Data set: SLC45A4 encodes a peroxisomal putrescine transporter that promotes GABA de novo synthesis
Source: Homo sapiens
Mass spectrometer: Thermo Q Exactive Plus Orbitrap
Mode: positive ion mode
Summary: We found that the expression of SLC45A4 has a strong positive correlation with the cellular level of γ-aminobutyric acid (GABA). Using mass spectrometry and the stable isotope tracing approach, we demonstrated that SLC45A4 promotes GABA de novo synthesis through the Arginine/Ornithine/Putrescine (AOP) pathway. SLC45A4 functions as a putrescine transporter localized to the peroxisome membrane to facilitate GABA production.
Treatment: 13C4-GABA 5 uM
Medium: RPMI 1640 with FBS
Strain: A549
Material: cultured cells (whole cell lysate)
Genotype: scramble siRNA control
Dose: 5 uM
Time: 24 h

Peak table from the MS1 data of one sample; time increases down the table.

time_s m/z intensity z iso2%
530 245.042 3.3e4 - -
530 678.089 5.4e4 - -
530 186.016 4.7e4 - -
530 133.086 3.9e4 - -
531 117.066 7.6e4 - -
531 537.055 6.1e4 - -
531 365.105 4.8e4 - -
531 499.094 4.7e4 - -
531 85.029 3.2e4 - -
531 149.057 1.2e5 - -
531 210.183 7.6e4 - -
531 131.034 5.3e4 - -
531 406.201 4.0e4 - -
531 260.145 3.1e4 - -
531 85.042 3.9e4 - -
531 173.128 3.3e4 - -
532 515.073 2.0e5 1 -
532 477.113 1.1e5 1 -
532 531.037 6.3e4 - -
532 98.060 3.4e4 - -
532 171.076 7.0e4 - -
532 136.078 2.6e5 - -
532 252.180 3.5e4 - -
532 306.263 3.3e4 - -
532 273.253 3.2e4 - -
533 659.139 1.2e5 - -
533 361.183 9.4e4 - -
533 676.106 5.0e4 - -
533 340.160 4.0e4 - -
533 258.169 3.7e4 - -
533 838.119 3.5e4 - -
533 89.067 3.3e4 - -
533 76.021 5.2e4 - -
533 143.081 4.6e4 - -
533 134.117 9.8e4 - -
533 369.004 4.3e4 - -
534 316.057 2.5e5 - -
534 168.154 2.0e5 - -
534 349.117 1.2e5 - -
534 260.070 8.6e4 - -
534 183.061 8.0e4 - -
534 652.168 7.7e4 - -
534 960.203 6.6e4 - -
534 233.914 5.9e4 - -
534 668.131 5.8e4 - -
534 151.011 5.3e4 - -
534 347.078 3.7e4 - -
534 316.226 3.6e4 - -
534 202.994 3.2e4 - -
534 229.118 3.2e4 - -
534 402.210 3.2e4 - -
534 179.048 2.5e5 - -
534 675.103 1.6e5 - -
534 630.185 1.1e5 1 -
534 261.053 6.7e4 - -
534 639.154 6.5e4 - -
534 449.336 5.8e4 - -
534 280.175 5.7e4 - -
534 186.112 4.4e4 - -
534 316.037 4.2e4 - -
534 211.012 9.5e4 - -
534 174.149 9.1e4 - -
534 76.022 6.6e4 - -
534 258.054 6.0e4 - -
534 164.007 5.4e4 - -
534 350.216 3.8e4 - -
534 966.213 3.5e4 - -
534 332.052 3.3e4 - -
534 258.109 3.3e4 - -
535 339.133 2.4e5 1 -
535 322.070 1.8e5 - -
535 277.048 1.6e5 - -
535 390.081 1.4e5 1 -
535 162.008 1.3e5 - -
535 114.128 1.2e5 - -
535 276.064 1.2e5 - -
535 332.031 1.0e5 - -
535 351.132 1.0e5 - -
535 300.062 9.8e4 - -
535 361.057 9.7e4 - -
535 304.059 8.3e4 - -
535 175.119 7.0e4 - -
535 982.183 6.2e4 1 -
535 499.579 5.6e4 - -
535 386.067 5.6e4 - -
535 162.022 5.1e4 - -
535 245.059 5.0e4 - -
535 315.072 5.0e4 - -
535 189.019 4.5e4 - -
535 320.138 4.4e4 - -
535 211.071 4.4e4 - -
535 344.031 4.4e4 - -
535 329.031 4.0e4 - -
535 297.062 3.9e4 - -
535 274.103 3.9e4 - -
535 112.095 3.9e4 - -
535 646.179 3.8e4 - -
535 274.139 3.8e4 - -
535 272.087 3.3e4 - -
535 961.203 3.2e4 - -
535 184.133 3.1e4 - -
535 289.048 2.1e5 - -
535 288.064 1.5e5 - -
535 328.056 1.5e5 - -
535 290.198 1.3e5 - -
535 233.059 1.2e5 - -
535 259.038 9.8e4 - -
535 293.090 7.7e4 - -
535 92.071 7.6e4 - -
535 336.132 7.0e4 - -
535 142.035 6.9e4 - -
535 352.127 6.0e4 - -
535 235.912 5.7e4 - -
535 274.048 5.7e4 - -
535 361.078 5.6e4 - -
535 176.103 5.1e4 - -
535 148.096 4.7e4 - -
535 123.085 3.4e4 - -
535 199.039 2.3e5 - -
535 339.096 2.0e5 - -
535 247.166 1.6e5 - -
535 149.013 1.3e5 - -
535 239.665 7.6e4 - -
535 292.059 4.5e4 - -
535 364.128 4.1e4 - -
535 286.049 3.5e4 - -
535 273.167 3.2e4 - -
536 356.075 8.8e4 - -
536 355.090 6.9e4 - -
536 691.066 4.6e4 - -
536 129.066 7.0e4 - -
536 313.058 6.3e4 - -
536 327.063 4.7e4 - -
536 265.177 4.3e4 - -
536 296.242 4.0e4 - -
536 361.047 3.2e4 - -
536 101.116 3.2e4 - -
536 291.063 3.2e4 - -
537 145.985 4.6e4 - -
537 660.140 3.7e4 - -
537 188.091 3.5e4 - -
537 75.100 3.2e4 - -
537 387.064 1.4e5 - -
537 86.097 7.2e4 - -
537 613.158 4.6e4 - -
537 262.128 3.1e4 - -
537 420.278 7.3e4 - -
537 445.383 4.6e4 - -
537 348.979 3.2e4 - -
538 386.277 1.7e5 - -
538 340.080 1.0e5 - -
538 385.272 5.6e4 - -
538 91.053 3.7e4 - -
539 133.133 7.0e4 - -
539 353.058 5.0e4 - -
539 393.068 3.6e4 - -
539 218.033 2.6e5 - -
539 428.040 6.8e4 - -
539 228.159 3.4e4 - -
539 406.201 5.3e4 - -
540 142.035 1.0e5 - -
540 464.307 8.8e4 1 -
540 697.085 6.8e4 - -
540 485.032 3.2e4 - -
540 232.657 3.2e4 - -
540 390.227 1.9e5 - -
540 195.624 1.6e5 - -
540 407.207 1.6e5 - -
540 158.996 1.3e5 - -
540 478.323 1.2e5 - -
540 681.119 3.3e4 - -
540 368.019 1.7e5 - -
540 409.045 1.4e5 - -
540 444.004 5.4e4 - -
540 234.181 4.4e4 - -
540 232.169 3.2e4 - -
541 450.022 1.3e5 1 -
541 526.008 6.0e4 - -
541 154.645 5.9e4 - -
541 159.185 3.8e4 - -
542 479.326 3.1e4 - -
542 434.044 3.3e4 - -
543 374.036 1.1e5 - -
543 88.040 4.3e4 - -
543 532.026 3.3e4 - -
543 167.169 6.4e4 - -
545 219.017 3.8e4 - -
545 156.149 3.2e4 - -
546 227.069 3.4e4 - -
547 201.026 1.5e5 - -
548 185.021 2.0e5 - -
548 112.979 3.1e4 - -
548 87.092 7.5e4 - -
548 253.994 4.7e4 - -
548 141.005 1.6e5 - -
548 116.986 3.9e4 - -
549 178.008 4.3e4 - -
549 143.995 8.0e4 - -
550 139.018 4.2e4 - -
550 204.226 3.2e4 - -
